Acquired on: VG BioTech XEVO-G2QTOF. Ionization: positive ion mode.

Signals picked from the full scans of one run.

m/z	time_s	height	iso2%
934.279	221	9.5e1	-
935.263	221	4.5e1	-
493.182	224	9.9e1	-
788.201	224	8.7e1	-
819.285	224	8.7e1	-
818.300	224	9.7e1	-
689.245	224	2.0e2	-
818.268	224	1.3e2	-
916.254	225	1.4e3	19
494.192	225	6.1e1	-
743.234	225	4.5e1	-
624.134	225	3.7e1	-
224.165	228	2.5e3	-
91.056	228	5.0e1	-
124.112	228	8.6e2	-
93.070	228	2.1e2	-
509.177	233	7.3e1	-
491.160	233	5.8e1	-
630.197	233	4.0e2	-
649.203	233	2.2e2	-
612.172	236	9.9e1	-
287.057	241	4.5e2	-
581.154	241	1.7e2	-
303.050	245	3.5e3	-
137.023	245	1.5e2	-
154.027	245	5.9e1	-
153.016	247	2.8e2	-
135.044	247	8.9e1	-
287.055	247	1.9e4	1
449.110	247	5.3e3	-
289.067	252	7.8e1	-
133.102	262	2.6e2	-
648.209	266	1.1e3	-
271.061	269	3.0e3	-
433.113	270	8.3e2	9
301.070	274	1.6e3	-
463.124	276	3.3e2	-
463.103	277	9.2e1	-
632.183	279	1.9e2	-
614.209	279	6.9e1	-
632.217	280	8.8e2	16
493.186	281	1.2e2	-
634.195	281	4.6e1	-
633.208	281	2.2e2	-
122.028	281	8.8e1	-
527.174	287	1.3e2	-
499.203	287	1.9e2	-
491.182	287	1.2e2	-
500.191	287	5.5e1	-
648.213	287	3.4e3	18
527.196	287	4.5e2	-
122.027	287	2.3e2	-
649.232	288	4.0e2	-
481.182	288	1.7e2	-
630.199	288	7.6e1	-
509.184	288	5.7e2	-
481.190	288	1.3e2	-
499.195	288	7.4e1	-
528.224	288	3.5e1	-
650.205	292	9.5e1	-
527.207	292	6.9e1	-
482.183	292	5.4e1	-
648.212	293	1.2e3	-
122.026	293	1.6e2	-
527.183	294	1.1e2	-
620.259	298	2.5e2	-
621.246	298	8.1e1	-
621.264	299	9.3e1	-
491.170	304	1.1e2	-
607.150	305	2.1e2	-
511.197	307	1.4e2	-
634.223	308	1.5e2	-
493.191	309	9.0e1	-
491.165	314	9.1e1	-
473.157	315	7.3e1	-
509.182	315	5.2e2	-
465.185	317	1.2e2	-
451.172	318	1.2e2	-
493.179	319	2.8e2	-
475.173	319	1.3e2	-
511.200	320	6.1e1	-
592.162	322	1.2e2	-
499.198	330	7.4e1	-
481.179	330	2.8e2	-
527.191	331	1.6e3	13
485.191	331	8.0e1	-
481.188	332	2.4e2	-
491.175	332	8.2e1	-
423.145	332	6.0e1	-
159.078	332	5.1e1	-
509.170	333	3.1e2	-
528.203	336	1.3e2	-
467.176	337	3.9e1	-
509.191	342	7.5e1	-
491.172	342	3.6e1	-
598.226	348	7.6e1	-
494.187	349	8.1e1	-
611.164	349	6.4e1	-
485.196	349	6.5e1	-
610.153	349	5.6e1	-
591.167	349	4.7e1	-
483.201	351	1.3e3	11
609.176	351	4.6e2	-
610.173	351	1.9e2	-
511.208	353	1.1e2	-
465.183	353	1.9e2	-
511.189	354	1.6e2	-
485.217	355	6.4e1	-
465.191	356	1.1e2	-
493.171	356	8.6e1	-
483.198	358	3.1e2	-
509.203	362	1.0e2	-
509.179	363	2.5e2	-
492.184	363	7.9e1	-
511.203	375	6.1e1	-
674.210	375	1.2e2	-
511.189	376	4.9e1	-
675.234	376	7.2e1	-
707.368	378	4.3e1	-
493.182	397	2.8e2	-
171.075	398	3.8e1	-
451.189	462	4.3e1	-
171.077	463	1.0e2	-
511.196	463	1.4e3	6
493.189	463	8.6e2	-
495.191	464	4.8e1	-
451.175	464	9.7e1	-
315.135	465	4.2e1	-
494.190	465	2.8e2	-
341.154	465	4.1e1	-
475.176	466	6.4e1	-
95.085	653	6.2e1	-
267.274	654	4.2e1	-
594.280	671	4.6e2	-
142.121	677	3.3e2	-
547.243	683	7.8e1	-
607.294	684	3.4e3	10
547.274	684	5.2e2	-
606.288	685	1.3e2	-
461.232	685	6.0e1	-
606.304	686	1.8e2	-
548.257	686	7.3e1	-
610.173	687	2.1e1	-
101.072	693	6.7e1	-
142.122	696	2.4e2	-
142.119	704	3.1e2	-
142.122	718	2.0e2	-
142.124	724	1.8e2	-
101.069	727	1.1e2	-
142.128	731	9.2e1	-
100.074	732	2.8e1	-
142.124	734	1.8e2	-
101.071	751	6.7e1	-
142.123	766	2.2e2	-
101.071	766	5.4e1	-
97.966	803	2.8e1	-
97.970	842	4.3e1	-
97.968	872	3.9e1	-
97.969	883	4.6e1	-
